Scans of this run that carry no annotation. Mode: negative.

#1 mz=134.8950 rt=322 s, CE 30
(135.0315,7) (134.9395,6) (134.9221,7) (134.9165,6) (134.8951,1000) (134.8673,75) (134.0477,22)

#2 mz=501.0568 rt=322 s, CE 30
(501.0582,409) (472.0188,852) (467.9448,312) (455.0170,429) (439.0223,1000) (231.0143,606) (132.8416,284) (120.9096,340) (116.9288,655)

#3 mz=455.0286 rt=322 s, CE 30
(409.2469,1000) (391.2369,845) (83.9396,242) (75.9472,231) (68.9191,260)

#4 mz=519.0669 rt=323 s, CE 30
(454.6923,827) (349.0107,1000) (278.2716,702) (227.7228,896) (116.6553,688) (106.7251,723)

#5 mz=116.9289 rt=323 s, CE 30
(116.9289,1000) (99.9260,21) (73.0298,7)

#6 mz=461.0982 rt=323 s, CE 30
(461.0987,1000) (443.0852,99) (347.0127,129) (329.0027,231)

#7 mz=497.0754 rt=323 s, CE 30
(462.0997,182) (461.0988,1000) (346.9211,226) (274.8814,607) (261.9076,88) (165.9838,99) (119.1142,102) (116.9293,103) (100.9339,202) (94.9810,100) (64.0069,85) (58.9244,84)

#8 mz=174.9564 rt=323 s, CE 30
(159.0446,102) (146.9618,1000) (130.0606,130) (130.0232,131) (105.0114,114) (80.9032,131) (44.9984,220)

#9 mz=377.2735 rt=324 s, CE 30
(365.5704,125) (137.2664,129) (116.9288,1000) (105.1327,166) (50.0656,125)

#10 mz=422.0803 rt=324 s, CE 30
(218.8784,226) (95.1342,173) (61.9886,1000) (54.9027,236)

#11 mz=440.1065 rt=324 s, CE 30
(284.2238,800) (239.3040,716) (238.9340,773) (100.0409,1000)

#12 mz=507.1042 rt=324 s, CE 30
(462.0988,180) (461.1609,119) (461.0967,1000) (54.9598,114)

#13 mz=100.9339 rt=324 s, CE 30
(100.9339,1000) (73.0297,31) (59.0139,7) (57.0347,5)

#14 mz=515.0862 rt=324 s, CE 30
(461.0989,231) (352.9690,42) (348.0138,68) (347.0628,67) (347.0117,1000) (73.0702,41)

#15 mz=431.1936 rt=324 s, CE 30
(431.1931,1000) (413.1849,155) (302.1988,64) (216.8555,69) (178.9115,245) (162.9174,170) (116.9284,92)

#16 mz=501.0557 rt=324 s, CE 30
(501.0540,556) (472.0175,1000) (455.0183,292) (454.0149,414) (439.0235,726) (339.2154,333) (231.0162,364) (116.9290,617) (64.9031,294)

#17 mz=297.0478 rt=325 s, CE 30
(297.0479,1000) (281.0182,437) (278.8189,358)

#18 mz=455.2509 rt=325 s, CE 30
(419.0531,258) (409.2469,1000) (391.2347,874)

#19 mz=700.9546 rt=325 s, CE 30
(636.9824,936) (621.4009,367) (547.8048,231) (281.2487,1000) (248.2689,206) (197.2501,289) (133.1587,235)

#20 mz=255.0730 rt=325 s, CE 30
(161.2668,1000) (87.5765,879)

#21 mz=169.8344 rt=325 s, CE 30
(169.8344,310) (134.8659,1000) (132.8687,326) (125.0248,455)

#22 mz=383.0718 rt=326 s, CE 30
(337.3505,1000) (150.9902,588) (148.2008,586) (145.3591,581) (94.1650,608) (56.6182,641)

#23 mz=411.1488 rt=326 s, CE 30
(392.2367,559) (116.9294,1000) (100.9341,515) (99.9268,473)

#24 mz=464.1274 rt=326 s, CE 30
(419.0533,49) (315.2856,11) (213.7562,10) (116.9293,26) (61.9886,1000)

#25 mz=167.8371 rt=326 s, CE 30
(167.8371,370) (132.8682,1000) (71.2051,121) (50.1937,97)

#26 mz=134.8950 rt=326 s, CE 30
(135.0453,5) (135.0315,7) (134.9397,6) (134.9220,7) (134.9165,6) (134.8951,1000) (134.8673,72) (134.0478,20)

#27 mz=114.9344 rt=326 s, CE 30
(114.9346,1000) (77.9317,35) (71.0142,39) (63.9866,34)

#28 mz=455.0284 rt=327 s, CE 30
(409.2477,1000) (391.2374,877) (172.9753,208) (106.0282,214)

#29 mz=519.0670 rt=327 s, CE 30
(409.4676,572) (349.0116,895) (348.0120,1000) (127.8952,586) (55.0659,593)

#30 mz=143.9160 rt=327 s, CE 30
(143.9166,263) (100.9341,479) (99.9261,1000)

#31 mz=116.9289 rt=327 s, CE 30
(116.9289,1000) (99.9260,22) (73.0298,7)

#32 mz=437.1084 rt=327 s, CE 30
(269.0344,1000) (231.7778,138) (220.3085,125) (135.8271,136) (99.4428,128) (79.8346,135) (59.2039,135) (58.7187,116) (54.3178,114)

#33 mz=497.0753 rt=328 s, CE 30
(462.0990,94) (461.0996,1000) (432.7031,67) (346.9224,105) (274.8827,275) (262.7328,61) (147.8086,72) (116.9287,88) (100.9342,73) (94.9808,99) (70.0465,60)

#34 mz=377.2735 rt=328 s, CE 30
(358.8470,286) (319.3362,226) (247.9098,246) (116.9292,1000) (63.9521,205)

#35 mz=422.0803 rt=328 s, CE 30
(418.1053,217) (142.4973,263) (122.0373,225) (100.6462,229) (96.7805,238) (61.9887,1000) (60.7752,254)

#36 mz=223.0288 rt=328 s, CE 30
(223.0290,1000) (97.8984,11) (57.9242,11) (50.9384,12)

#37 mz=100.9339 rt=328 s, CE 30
(100.9339,1000) (73.0298,28) (59.0141,7) (57.0347,5)

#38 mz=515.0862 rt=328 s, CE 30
(469.2131,33) (461.0991,232) (348.0116,67) (347.0117,1000) (346.9581,43) (213.9789,33) (97.9760,31)

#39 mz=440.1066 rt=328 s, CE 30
(270.0361,763) (269.0356,1000) (237.1249,611) (131.0844,709)

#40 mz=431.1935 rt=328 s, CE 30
(431.1939,1000) (414.1892,23) (413.1845,170) (395.1706,12) (215.9576,10) (205.9351,18) (194.9051,21) (192.9265,13) (187.9242,12) (179.9200,24) (178.9113,296) (177.9034,94) (162.9165,141) (161.9097,11) (152.9960,13) (116.9288,81) (100.9337,31) (61.9884,12) (55.0852,13)

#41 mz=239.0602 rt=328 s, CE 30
(225.0263,64) (224.0296,437) (223.0289,1000) (223.0068,15) (223.0000,18) (91.0223,73)

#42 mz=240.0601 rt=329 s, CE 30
(225.0267,64) (224.0294,428) (223.0289,1000) (91.0223,64)

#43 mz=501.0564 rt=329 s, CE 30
(496.9983,336) (472.0210,1000) (465.0417,557) (455.0147,603) (439.0227,861) (231.0175,546) (214.1417,322) (156.9212,338) (116.9290,665) (91.8778,365)

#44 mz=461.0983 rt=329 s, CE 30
(461.0985,1000) (347.0091,189) (329.0014,319) (166.8273,88)

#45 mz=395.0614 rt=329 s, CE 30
(349.0138,454) (338.4117,160) (311.1696,661) (269.0363,555) (226.9882,716) (225.8201,176) (152.9966,396) (116.9291,1000) (70.9728,169)

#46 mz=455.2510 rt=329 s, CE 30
(409.2444,653) (391.2345,1000) (337.1662,136)

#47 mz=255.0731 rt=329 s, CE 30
(158.9668,854) (91.9336,856) (60.9245,1000)

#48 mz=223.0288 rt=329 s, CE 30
(223.0288,1000) (151.8492,16) (117.9457,16) (97.9988,16)

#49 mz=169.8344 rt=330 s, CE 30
(169.8345,410) (134.8658,1000) (132.8680,252) (125.0246,500) (57.9977,65)

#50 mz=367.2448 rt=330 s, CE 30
(257.9377,931) (159.6963,962) (141.0005,1000) (85.9983,970) (57.4852,939)

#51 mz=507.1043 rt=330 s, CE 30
(462.0989,146) (461.0999,1000) (234.8779,130) (94.9907,90) (72.9887,100)

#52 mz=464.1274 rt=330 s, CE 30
(419.0510,41) (116.9287,21) (61.9885,1000)

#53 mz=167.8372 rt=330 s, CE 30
(167.8373,244) (132.8683,1000) (46.6953,79)

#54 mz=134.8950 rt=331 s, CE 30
(134.9396,6) (134.9223,7) (134.8951,1000) (134.8674,68) (134.0477,15)

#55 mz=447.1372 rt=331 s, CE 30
(303.7415,84) (271.0323,104) (270.0355,461) (269.0343,1000)

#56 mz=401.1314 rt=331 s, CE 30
(346.2574,16) (270.0369,77) (269.0345,1000) (251.0246,42) (197.1649,15)

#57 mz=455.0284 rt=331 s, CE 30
(409.2463,875) (391.2357,1000) (238.0603,149)

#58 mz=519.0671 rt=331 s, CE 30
(463.0995,256) (462.1021,112) (416.5006,63) (351.0154,141) (350.0112,242) (349.0102,1000) (348.0123,465) (347.0124,294) (323.8716,68) (311.1693,83) (231.2715,78) (147.0744,65) (116.9290,534) (116.0642,61)

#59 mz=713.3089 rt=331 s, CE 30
(624.7817,25) (349.0675,22) (312.1725,76) (311.1695,1000)

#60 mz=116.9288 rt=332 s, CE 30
(116.9289,1000) (99.9261,21) (73.0297,6)

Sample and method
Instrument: Thermo Orbitrap Exploris 120
Preparation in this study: Milk culture extracted with methanol and methyl tert-butyl ether, filtered 0.22 um; reversed-phase UHPLC (HSS T3) on Orbitrap, full scan m/z 70-1050, positive and negative ESI; Compound Discoverer.
This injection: group: thermophile; method: negative ion mode; strain: isolate GR1; treatment: thermophilic isolate inoculated, 55 C for 48 hours; material: sterilized milk culture
Study: Community structure and metabolite profiles of psychrophiles and thermophiles in bovine raw milk from arid inland areas
Repository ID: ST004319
